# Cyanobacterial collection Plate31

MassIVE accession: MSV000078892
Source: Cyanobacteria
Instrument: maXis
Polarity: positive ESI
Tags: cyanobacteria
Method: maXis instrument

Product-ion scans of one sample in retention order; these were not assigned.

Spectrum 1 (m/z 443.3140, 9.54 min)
88.0159 5; 108.0792 5; 152.9195 5; 177.8066 5; 254.7258 5; 299.3574 7; 303.2300 5; 320.7525 5;
429.2140 5; 443.3142 100

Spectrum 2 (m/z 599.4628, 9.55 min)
145.1044 51; 159.1167 44; 194.1084 44; 200.1647 100; 203.1794 43; 226.9451 50; 387.6932 43; 419.3304 52;
507.1787 49; 582.4399 63

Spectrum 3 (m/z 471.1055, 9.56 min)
75.0389 10; 116.0511 18; 145.0254 10; 172.1135 27; 178.9763 11; 220.0848 10; 231.9778 10; 286.0244 12;
296.8320 10; 471.1046 100

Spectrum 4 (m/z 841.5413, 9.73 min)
199.1401 9; 226.9539 17; 234.2079 7; 294.9420 7; 329.2352 11; 399.2482 7; 460.2599 7; 476.1545 7;
807.5642 7; 841.5361 100

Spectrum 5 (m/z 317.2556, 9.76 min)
78.9965 35; 128.1447 100; 128.8981 28; 129.1490 31; 156.1392 58; 261.0253 30; 261.2183 24; 282.7926 36;
314.3442 28; 315.2482 27

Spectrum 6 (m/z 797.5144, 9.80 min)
163.1154 6; 187.0393 6; 225.9005 6; 226.9547 9; 311.9452 5; 364.1493 6; 382.2960 6; 452.2841 6;
541.3047 6; 797.5129 100

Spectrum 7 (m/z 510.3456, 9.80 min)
200.1635 9; 231.1082 8; 254.1446 10; 334.7822 10; 359.2967 8; 373.1982 8; 469.8172 9; 499.8719 8;
508.5782 38; 510.3421 100

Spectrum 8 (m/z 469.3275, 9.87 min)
116.0528 5; 189.8430 5; 209.1552 5; 285.8300 6; 343.1964 5; 451.2407 4; 466.5368 24; 467.3200 5;
467.5366 24; 469.3277 100

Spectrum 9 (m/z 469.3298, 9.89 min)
110.1021 7; 116.0567 6; 345.1276 6; 419.8574 7; 466.3166 31; 466.5315 24; 466.8162 17; 467.3708 7;
467.5426 31; 469.3304 100

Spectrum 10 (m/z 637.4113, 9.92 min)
193.0820 11; 294.9913 13; 430.9148 11; 517.2798 10; 577.3154 10; 603.4368 10; 634.4081 15; 635.3822 14;
635.4254 23; 637.4135 100

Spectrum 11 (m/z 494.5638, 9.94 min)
110.0583 5; 158.9671 5; 165.0844 5; 226.9482 8; 237.2430 5; 242.2859 8; 270.3196 5; 318.8033 5;
432.9800 5; 494.5649 100

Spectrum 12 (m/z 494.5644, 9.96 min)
106.0732 4; 137.1282 4; 158.9710 6; 235.1316 4; 242.2797 12; 256.3069 4; 356.9033 4; 407.2119 8;
455.3074 5; 494.5637 100

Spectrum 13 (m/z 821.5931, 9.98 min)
129.0767 10; 133.1016 12; 142.0734 10; 158.9788 10; 226.9456 10; 347.1859 11; 405.1558 11; 411.4334 11;
429.2362 16; 821.5945 100

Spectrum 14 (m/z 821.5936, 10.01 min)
179.0137 8; 226.9498 19; 298.9172 9; 307.1697 7; 429.2318 22; 590.1954 10; 619.4384 9; 669.9418 10;
818.5079 8; 821.5911 100

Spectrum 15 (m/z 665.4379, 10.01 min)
147.0796 5; 226.9648 5; 322.8844 5; 420.4198 4; 554.3068 4; 585.5002 5; 662.9850 5; 663.4246 10;
663.4591 6; 665.4370 100

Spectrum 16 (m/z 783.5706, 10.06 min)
189.0166 2; 281.1729 2; 301.1406 6; 393.2967 100; 394.3000 33; 395.2998 4; 413.2662 46; 414.2693 14;
415.2735 4

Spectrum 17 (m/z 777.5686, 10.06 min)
93.0778 10; 393.2987 54; 394.3181 9; 407.3043 14; 410.2553 9; 413.2655 54; 758.6321 10; 773.5770 11;
775.0335 10; 777.5662 100

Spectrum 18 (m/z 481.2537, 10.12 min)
149.0119 7; 157.1446 8; 245.9627 8; 254.2783 7; 297.1887 7; 302.1464 10; 392.3945 7; 413.2653 100;
414.2692 38; 441.2696 7

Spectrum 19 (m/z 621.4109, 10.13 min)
219.1054 10; 226.9446 13; 282.2703 11; 336.2186 11; 340.3601 12; 369.2125 13; 432.9079 11; 618.3578 11;
619.4323 21; 621.4160 100

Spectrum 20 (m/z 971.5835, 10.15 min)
226.9464 18; 369.1998 21; 444.2420 17; 473.2583 17; 677.3821 24; 896.5621 18; 938.5699 48; 939.5955 45;
940.5763 18; 971.5881 100

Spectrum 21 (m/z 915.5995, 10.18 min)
226.9497 9; 259.1697 100; 260.1731 21; 362.9196 10; 413.2591 8; 520.2628 6; 522.5929 20; 523.6016 8;
859.5399 7; 913.5508 6

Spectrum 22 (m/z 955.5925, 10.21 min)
158.9660 8; 226.9589 7; 259.1717 8; 362.9247 11; 413.2773 11; 448.4367 8; 517.2919 7; 953.5257 9;
953.6389 14; 955.5884 100

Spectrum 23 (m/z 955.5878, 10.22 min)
242.1662 6; 255.1677 6; 394.6724 6; 422.3519 6; 540.4863 6; 568.4099 7; 678.4213 6; 707.5920 6;
819.4949 9; 955.5891 100

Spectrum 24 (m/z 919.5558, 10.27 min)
238.9560 31; 309.8823 36; 346.7928 33; 413.2633 31; 506.2718 38; 526.3567 32; 527.3434 29; 563.2591 38;
790.0178 38; 919.5566 100

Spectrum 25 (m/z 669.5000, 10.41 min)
174.9546 7; 242.9317 7; 277.1578 7; 362.9370 9; 423.8911 8; 544.3147 7; 648.6676 8; 667.4250 8;
667.5659 7; 669.5075 100

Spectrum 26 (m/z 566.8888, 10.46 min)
158.9642 63; 226.9500 54; 291.1938 100; 292.1898 40; 313.1743 33; 362.9284 60; 430.9232 79; 432.7932 36;
533.3484 59; 565.3821 53

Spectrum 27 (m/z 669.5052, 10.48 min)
157.0647 7; 226.9517 25; 283.2571 8; 309.1923 7; 314.8771 7; 404.6709 7; 601.1871 8; 603.9034 9;
667.5479 11; 669.5068 100

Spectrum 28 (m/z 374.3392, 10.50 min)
219.9069 9; 222.0904 9; 237.1158 8; 256.2392 8; 261.0918 8; 300.6733 7; 317.9134 6; 371.1639 6;
372.1624 10; 374.3347 100

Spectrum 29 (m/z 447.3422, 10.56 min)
107.9658 8; 178.9768 8; 226.9488 13; 243.9382 8; 259.2700 7; 405.3148 9; 445.2908 7; 445.3611 9;
445.7115 8; 447.3454 100

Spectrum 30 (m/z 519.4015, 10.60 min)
149.1334 35; 185.0917 34; 207.0531 32; 260.1769 33; 268.2970 36; 270.3144 50; 273.1928 38; 274.1806 58;
517.3750 100; 519.4021 38

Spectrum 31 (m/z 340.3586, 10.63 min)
88.9125 9; 119.0887 8; 120.9201 8; 130.1594 10; 228.2263 23; 243.8940 9; 284.2917 11; 333.9669 8;
338.3417 27; 340.3554 100

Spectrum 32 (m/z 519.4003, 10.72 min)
129.0674 34; 158.9700 35; 197.0698 32; 240.2705 33; 270.3166 100; 323.2021 35; 391.0821 36; 500.6599 33;
517.3734 46; 519.4005 89

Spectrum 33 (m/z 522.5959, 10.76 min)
184.8887 3; 252.8900 6; 270.3145 6; 493.3484 3; 518.5140 3; 519.3273 3; 519.4145 3; 520.3801 5;
520.5841 3; 522.5952 100

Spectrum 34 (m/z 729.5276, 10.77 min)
199.1149 13; 344.0702 12; 388.3535 16; 473.1367 12; 485.3489 13; 524.8267 20; 686.4170 14; 686.4565 20;
727.5734 15; 729.5231 100

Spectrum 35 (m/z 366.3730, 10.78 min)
107.0944 4; 128.8391 4; 130.1577 14; 185.1726 4; 198.1805 9; 212.1992 5; 240.2351 5; 268.2683 4;
284.2929 4; 366.3716 100

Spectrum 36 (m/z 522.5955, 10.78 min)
221.1131 3; 228.1045 3; 243.9500 3; 270.3181 4; 457.1179 3; 475.7198 3; 477.3055 3; 520.4316 3;
520.5872 7; 522.5956 100

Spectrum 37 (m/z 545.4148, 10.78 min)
134.9992 11; 146.1250 10; 164.9201 10; 291.1946 25; 458.2206 9; 485.8483 9; 542.3884 14; 543.3936 14;
543.4676 14; 545.4158 100

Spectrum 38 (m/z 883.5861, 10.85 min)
531.2394 34; 532.2427 19; 559.2368 18; 560.2366 17; 591.2563 100; 592.2674 29; 608.2645 13; 609.2703 49;
610.2759 23; 883.5918 80

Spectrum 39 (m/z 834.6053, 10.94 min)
139.9838 37; 226.9508 73; 294.9467 39; 303.2248 36; 414.3740 48; 430.9317 35; 468.5374 29; 566.8746 30;
831.6331 43; 834.5967 100

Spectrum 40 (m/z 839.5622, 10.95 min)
226.9501 28; 362.9209 8; 430.9138 6; 507.8522 6; 566.8959 7; 702.8589 12; 835.5840 8; 836.5786 8;
837.5453 7; 839.5638 100

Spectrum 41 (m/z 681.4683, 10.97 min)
133.1010 6; 174.9576 6; 178.1681 7; 226.9539 14; 245.1148 6; 263.7336 7; 362.2844 6; 678.4240 13;
679.4258 9; 681.4703 100

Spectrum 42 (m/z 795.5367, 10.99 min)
243.9484 3; 250.8812 3; 320.8590 4; 331.7307 4; 554.4113 4; 557.7321 3; 727.5358 3; 757.5468 3;
791.5595 4; 795.5356 100

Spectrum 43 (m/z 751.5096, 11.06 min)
226.9563 4; 469.2675 3; 709.3723 4; 710.3917 4; 747.4675 3; 747.5198 4; 748.5202 2; 749.4598 3;
749.5042 4; 751.5111 100

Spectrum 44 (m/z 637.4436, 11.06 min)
122.0567 5; 158.9631 8; 226.9548 9; 281.1913 6; 384.7796 9; 430.9139 20; 432.2669 6; 525.3073 15;
635.5023 7; 637.4412 100

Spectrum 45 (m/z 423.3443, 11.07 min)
158.9537 7; 182.9898 6; 216.9194 9; 289.1603 5; 311.9318 6; 354.3987 5; 365.1838 7; 421.2419 11;
421.3098 12; 423.3438 100

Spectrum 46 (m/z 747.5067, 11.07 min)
341.1160 28; 469.2675 35; 495.3026 29; 678.4194 32; 714.8479 27; 718.9938 34; 744.4791 27; 745.5236 100;
745.6277 37; 747.5032 95

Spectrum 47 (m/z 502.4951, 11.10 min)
210.1202 8; 216.1345 7; 226.2150 11; 226.9545 7; 228.9624 8; 244.2552 8; 271.2031 7; 388.8478 10;
500.5105 7; 502.4935 100

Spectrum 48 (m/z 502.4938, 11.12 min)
226.9543 16; 263.1194 8; 320.8560 10; 459.3083 9; 461.3426 9; 490.5366 8; 499.3953 9; 500.3646 12;
500.4318 8; 502.4919 100

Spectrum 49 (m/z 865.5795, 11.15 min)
71.8900 5; 198.7921 6; 226.9485 7; 566.8824 10; 591.2654 9; 661.4584 5; 758.9829 5; 861.6447 7;
862.8829 5; 865.5780 100

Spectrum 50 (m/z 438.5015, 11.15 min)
134.9971 6; 205.8721 6; 214.2596 7; 352.2624 6; 357.9706 6; 371.1367 6; 371.1639 11; 372.1656 10;
436.3647 6; 438.5021 100

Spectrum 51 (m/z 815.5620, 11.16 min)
226.9513 12; 275.7979 9; 535.3181 13; 679.4348 36; 680.4415 21; 747.4792 9; 813.4654 11; 813.5463 12;
813.7601 10; 815.5592 100

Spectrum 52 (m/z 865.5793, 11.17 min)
223.1488 8; 226.9483 15; 293.1405 8; 317.2342 10; 591.2634 21; 860.6356 9; 861.5990 8; 862.6057 8;
863.5212 9; 865.5771 100

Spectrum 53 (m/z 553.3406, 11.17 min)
235.0529 7; 315.1922 6; 441.2037 6; 442.2236 12; 497.2772 100; 498.2822 47; 499.2868 8; 551.3754 8;
551.4260 7; 553.3418 5

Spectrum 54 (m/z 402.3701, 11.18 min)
184.9580 9; 199.1546 11; 270.8563 8; 341.2231 9; 350.0961 9; 358.9962 8; 363.3459 9; 397.1403 7;
402.3680 100

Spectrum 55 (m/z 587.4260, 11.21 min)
171.1043 7; 281.2993 5; 281.9139 6; 352.8914 5; 475.2943 7; 584.3850 5; 584.4770 8; 584.8759 6;
585.4219 8; 587.4300 100

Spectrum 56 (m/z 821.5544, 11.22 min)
226.9549 8; 307.1939 4; 342.7700 4; 421.2871 4; 731.5335 4; 753.5157 5; 754.5588 5; 799.5009 4;
817.6209 5; 821.5528 100

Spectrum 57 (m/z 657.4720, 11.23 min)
105.0727 7; 185.1373 6; 276.2058 8; 364.2542 5; 405.8469 6; 512.1958 6; 546.3486 6; 574.9749 6;
655.4840 9; 657.4789 100

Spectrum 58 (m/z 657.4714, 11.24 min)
98.0703 8; 399.2617 9; 456.8394 8; 591.4001 9; 591.4976 10; 592.5152 8; 654.4808 10; 655.0930 9;
655.4729 9; 657.4722 100

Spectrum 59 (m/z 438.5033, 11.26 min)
119.0065 5; 161.0280 6; 202.7912 6; 217.0866 6; 313.9387 5; 371.1475 6; 371.1749 9; 435.2141 6;
436.4356 6; 438.5031 100

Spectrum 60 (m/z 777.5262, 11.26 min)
185.1311 6; 226.9400 10; 301.1959 5; 323.1992 6; 328.2386 7; 359.2183 5; 523.5890 7; 727.2895 6;
775.5969 8; 777.5258 100

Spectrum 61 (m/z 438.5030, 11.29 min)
186.2274 6; 207.8275 5; 214.2613 13; 340.3706 5; 351.9380 5; 356.9250 7; 371.1586 12; 381.2083 5;
399.7462 7; 438.5014 100

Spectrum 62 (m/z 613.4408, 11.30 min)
389.1335 3; 389.8562 3; 408.7496 3; 501.3000 5; 502.2926 4; 561.5892 3; 572.9513 3; 611.4080 3;
611.4496 4; 613.4437 100

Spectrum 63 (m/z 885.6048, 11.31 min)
515.2336 9; 531.2199 9; 531.2589 12; 559.2450 8; 591.2664 23; 592.2547 8; 593.2700 10; 609.2662 21;
610.2717 17; 885.6112 100

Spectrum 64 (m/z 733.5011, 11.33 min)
226.9538 3; 494.5511 3; 498.0994 2; 563.3400 2; 647.5538 2; 661.4794 2; 693.9264 2; 731.4968 2;
731.5377 2; 733.5009 100

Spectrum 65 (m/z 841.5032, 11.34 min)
226.9505 27; 301.2064 8; 497.3142 26; 517.2726 10; 566.8843 8; 702.8687 6; 773.5141 100; 774.5234 68;
775.5123 13; 795.4966 8

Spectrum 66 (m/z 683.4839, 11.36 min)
147.1157 4; 158.9636 4; 236.1531 4; 267.2032 4; 303.1920 4; 546.9694 4; 564.3839 4; 660.8288 4;
681.4499 14; 683.4831 100

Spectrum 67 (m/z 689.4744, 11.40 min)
230.9449 1; 387.2485 2; 436.9172 1; 578.3345 3; 685.4479 2; 685.4876 2; 685.6035 2; 686.4455 3;
687.4456 2; 689.4733 100

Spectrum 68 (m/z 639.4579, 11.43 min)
88.8712 3; 313.1743 4; 404.4825 3; 527.3276 4; 530.8174 3; 598.2234 3; 620.2895 3; 635.5178 3;
637.4294 3; 639.4570 100

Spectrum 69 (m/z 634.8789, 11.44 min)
158.9652 38; 187.1455 19; 226.9507 100; 239.1280 23; 267.2774 19; 362.9263 35; 430.9087 21; 598.4084 23;
599.3777 18; 633.1085 24

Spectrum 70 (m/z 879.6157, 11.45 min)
218.1944 9; 226.9584 13; 383.3888 8; 411.1688 9; 535.2501 8; 605.4623 9; 661.8916 9; 814.5515 8;
877.6679 9; 879.6187 100

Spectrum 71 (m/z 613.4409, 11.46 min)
226.9532 18; 266.9928 11; 311.2012 12; 355.0613 16; 359.2187 36; 360.2206 29; 369.2043 12; 514.6175 11;
611.4623 61; 613.4500 100

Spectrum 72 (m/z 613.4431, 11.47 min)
105.0701 8; 147.0685 10; 147.1192 8; 223.0876 9; 278.7893 7; 359.2211 21; 360.2222 9; 540.8467 8;
611.4657 51; 613.4487 100

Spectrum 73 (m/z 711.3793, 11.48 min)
121.1029 9; 226.9556 14; 266.2038 10; 371.1743 9; 406.9313 9; 460.4064 12; 469.3385 9; 481.5151 9;
707.5987 11; 709.5011 100

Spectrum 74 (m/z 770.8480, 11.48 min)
109.0942 23; 158.9597 44; 226.9538 100; 331.9508 27; 362.9359 27; 430.9181 40; 497.3059 46; 498.8993 70;
566.8937 47; 768.6259 24

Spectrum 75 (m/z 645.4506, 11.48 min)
128.9533 5; 343.2169 5; 371.1628 9; 387.2223 6; 533.3286 7; 561.6350 6; 642.4409 5; 643.4591 8;
643.5054 9; 645.4497 100

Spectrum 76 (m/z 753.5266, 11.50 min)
655.3119 6; 693.3513 9; 694.3489 8; 709.3805 63; 710.3817 30; 711.3823 76; 712.3831 30; 713.3831 11;
749.5196 6; 753.5307 100

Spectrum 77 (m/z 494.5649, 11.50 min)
158.9577 4; 226.9513 5; 242.2800 4; 256.2761 3; 362.9224 7; 447.3814 3; 491.3264 3; 491.3839 4;
492.5540 5; 494.5661 100

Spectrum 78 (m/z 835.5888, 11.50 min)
158.9637 7; 226.9493 29; 294.9466 6; 362.9178 7; 466.5379 13; 469.3306 9; 566.8867 8; 634.8826 6;
831.6017 7; 835.5913 100

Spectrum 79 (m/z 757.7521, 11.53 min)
226.9489 8; 390.3719 100; 391.3721 21; 524.8158 5; 712.3593 6; 712.3982 7; 713.3916 7; 753.5345 6;
754.5293 13; 755.5287 9

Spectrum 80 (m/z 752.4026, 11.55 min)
226.9594 8; 693.3430 11; 695.3577 9; 709.3818 100; 710.3808 54; 711.3818 61; 712.3846 37; 713.3727 9;
749.5187 21; 750.5244 16

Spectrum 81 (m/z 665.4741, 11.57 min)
247.1781 2; 277.1365 2; 307.2774 2; 362.9198 3; 510.1726 3; 553.3483 3; 554.3551 2; 662.5098 2;
663.4651 4; 665.4727 100

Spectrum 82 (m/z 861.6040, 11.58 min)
282.2470 8; 466.5340 7; 495.5509 6; 496.2613 5; 583.2545 12; 859.4561 12; 859.5900 6; 859.6462 5;
859.9973 5; 861.6059 100

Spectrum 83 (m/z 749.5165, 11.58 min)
226.9553 10; 469.2656 9; 495.3029 10; 496.2869 7; 709.3792 100; 710.3842 27; 711.3721 42; 713.3809 7;
747.5520 7; 749.5118 28

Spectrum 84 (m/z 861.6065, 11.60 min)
251.1113 5; 277.2126 5; 394.3983 11; 466.5307 21; 467.5376 6; 583.2464 7; 603.2232 10; 859.4547 11;
859.9510 5; 861.6077 100

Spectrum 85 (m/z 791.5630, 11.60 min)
226.9409 8; 379.9207 4; 385.4159 3; 394.4040 100; 395.4059 58; 396.4150 12; 535.7032 3; 644.0884 3;
789.5511 5; 791.5642 40

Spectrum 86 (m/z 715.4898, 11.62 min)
156.1359 12; 236.1607 10; 252.8713 11; 325.1629 11; 379.9229 9; 416.2109 9; 446.8710 10; 642.8303 11;
713.4227 11; 715.4883 100

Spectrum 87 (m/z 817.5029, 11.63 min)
336.8144 8; 495.2939 19; 496.2960 13; 545.3699 9; 746.2400 8; 749.5146 100; 750.5173 74; 751.5230 21;
752.5132 8; 771.4897 9

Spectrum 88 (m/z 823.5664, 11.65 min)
146.1279 9; 201.9534 9; 226.9538 9; 408.2630 9; 515.4018 11; 757.5378 13; 819.5759 32; 820.6030 22;
821.5829 20; 823.5693 100

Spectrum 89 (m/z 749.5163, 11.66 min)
311.2773 8; 495.2915 21; 709.3755 34; 710.3710 15; 711.3861 19; 712.3698 7; 712.3918 9; 746.4788 7;
747.5355 100; 749.5156 55

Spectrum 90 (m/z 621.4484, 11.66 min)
159.1143 8; 255.2345 9; 343.2218 8; 347.1932 13; 509.3249 19; 618.4231 8; 619.4269 21; 619.4764 18;
619.5312 7; 621.4472 100

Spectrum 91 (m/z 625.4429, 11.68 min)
158.9609 11; 235.1286 10; 311.2981 11; 340.3476 9; 369.2025 100; 370.2014 17; 622.4496 20; 622.5131 16;
623.4478 15; 625.4453 71

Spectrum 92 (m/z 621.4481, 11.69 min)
222.2629 14; 299.2021 13; 357.8947 12; 365.3847 14; 369.2031 100; 370.2094 15; 618.4261 17; 618.7585 14;
619.4275 15; 621.4429 83

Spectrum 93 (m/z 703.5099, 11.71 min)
113.0537 4; 158.9666 11; 226.9505 14; 430.9147 13; 432.1645 4; 566.8912 6; 618.6224 4; 699.4550 4;
701.5120 5; 703.5106 100

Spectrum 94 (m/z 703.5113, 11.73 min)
158.9670 4; 226.9548 10; 294.9400 5; 362.9318 5; 406.3039 3; 430.9189 10; 498.8977 4; 566.8867 4;
701.4871 4; 703.5117 100

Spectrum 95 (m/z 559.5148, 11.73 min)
158.9643 9; 226.9471 9; 335.2468 10; 359.0612 10; 417.4029 9; 425.1602 9; 491.3855 8; 518.3895 10;
557.8333 11; 559.5162 100

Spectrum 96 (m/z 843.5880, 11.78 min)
226.9492 24; 307.1800 16; 415.2235 21; 497.3119 13; 775.5254 100; 776.5416 25; 777.5331 28; 840.6085 17;
841.5401 13; 843.5916 98

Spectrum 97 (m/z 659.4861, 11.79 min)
99.0461 3; 252.8741 4; 263.1234 3; 322.2640 3; 564.3036 3; 612.5473 3; 655.4893 3; 656.5110 3;
657.5587 4; 659.4839 100

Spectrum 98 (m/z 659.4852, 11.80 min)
146.1178 2; 226.9517 3; 235.0765 2; 252.9245 2; 278.2205 3; 379.1660 2; 585.4315 2; 657.4539 2;
657.5025 3; 659.4818 100

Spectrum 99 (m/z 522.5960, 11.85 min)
142.0804 2; 180.1657 2; 270.3171 4; 313.7867 2; 343.7563 2; 359.1500 2; 381.4524 2; 452.4878 2;
520.5750 3; 522.5946 100

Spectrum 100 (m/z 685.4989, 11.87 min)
133.1054 2; 226.9524 3; 347.1414 3; 656.1359 2; 665.4368 2; 678.5722 2; 682.5399 3; 683.4942 2;
683.5278 4; 685.4979 100
